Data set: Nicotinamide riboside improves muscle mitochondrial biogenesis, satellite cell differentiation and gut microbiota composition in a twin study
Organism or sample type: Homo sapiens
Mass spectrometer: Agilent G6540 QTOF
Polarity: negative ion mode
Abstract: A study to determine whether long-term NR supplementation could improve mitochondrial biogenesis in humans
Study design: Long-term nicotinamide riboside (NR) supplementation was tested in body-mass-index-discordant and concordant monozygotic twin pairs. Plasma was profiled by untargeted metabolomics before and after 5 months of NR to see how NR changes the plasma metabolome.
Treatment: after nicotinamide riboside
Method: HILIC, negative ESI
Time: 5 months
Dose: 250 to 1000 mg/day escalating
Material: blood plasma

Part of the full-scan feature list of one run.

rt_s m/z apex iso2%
85 498.998 1.1e3 -
85 587.004 1.1e3 -
85 609.003 1.1e3 -
85 548.996 1.1e3 -
85 294.991 1.1e3 -
85 187.042 1.0e3 -
85 634.999 1.0e3 -
85 807.003 9.7e2 -
85 446.997 9.7e2 -
85 614.997 8.9e2 -
85 292.988 8.3e2 -
86 731.007 1.2e3 -
86 490.999 1.2e3 -
86 382.998 1.2e3 -
86 492.997 1.1e3 -
86 708.998 1.1e3 -
86 526.999 1.1e3 -
86 497.002 1.0e3 -
86 667.003 9.7e2 -
86 743.005 8.6e2 -
87 346.993 1.2e3 -
87 524.994 1.2e3 -
87 352.991 1.2e3 -
87 566.995 1.1e3 -
87 629.000 1.0e3 -
87 620.998 9.4e2 -
87 571.005 8.3e2 -
87 915.001 8.2e2 -
87 535.002 1.3e3 -
87 679.002 1.1e3 -
87 622.995 1.1e3 -
87 526.992 1.1e3 -
87 544.996 1.0e3 -
87 596.999 1.0e3 -
87 701.003 1.0e3 -
87 333.001 9.9e2 -
87 735.000 9.4e2 -
87 729.001 9.4e2 -
87 761.003 8.7e2 -
87 823.009 8.5e2 -
88 436.997 1.1e3 -
88 336.996 9.9e2 -
88 366.995 9.6e2 -
88 561.001 9.5e2 -
88 693.003 8.3e2 -
89 466.997 1.3e3 -
89 558.996 9.5e2 -
89 675.002 9.3e2 -
89 568.999 9.0e2 -
89 768.998 8.7e2 -
89 258.999 1.3e3 -
89 482.998 1.2e3 -
89 334.993 1.2e3 -
89 581.001 1.2e3 -
89 516.995 1.2e3 -
89 512.996 1.1e3 -
89 510.994 9.0e2 -
89 839.004 8.4e2 -
89 653.004 8.4e2 -
89 829.010 8.4e2 -
89 362.996 8.4e2 -
89 421.001 8.3e2 -
89 278.988 8.3e2 -
89 891.007 8.3e2 -
90 372.999 1.2e3 -
90 342.993 9.5e2 -
90 224.764 9.3e2 -
90 809.010 9.2e2 -
90 794.999 9.1e2 -
90 574.996 9.0e2 -
90 783.010 8.8e2 -
90 805.001 8.6e2 -
90 562.997 1.2e3 -
90 600.252 1.1e3 -
90 619.000 1.0e3 -
90 412.989 9.5e2 -
90 406.991 9.4e2 -
90 588.999 9.3e2 -
90 672.999 9.2e2 -
90 661.000 9.1e2 -
90 749.009 8.9e2 -
90 745.004 8.9e2 -
90 775.002 8.4e2 -
91 463.001 9.2e2 -
91 623.007 9.2e2 -
91 380.992 8.8e2 -
92 558.988 9.8e2 -
92 462.992 9.6e2 -
92 482.994 8.8e2 -
92 811.001 8.6e2 -
92 222.765 8.5e2 -
92 762.997 9.3e2 -
92 737.004 8.8e2 -
92 542.995 8.6e2 -
92 867.004 8.2e2 -
92 815.001 8.1e2 -
92 240.989 8.1e2 -
93 707.005 1.0e3 -
93 560.994 9.7e2 -
93 638.991 8.8e2 -
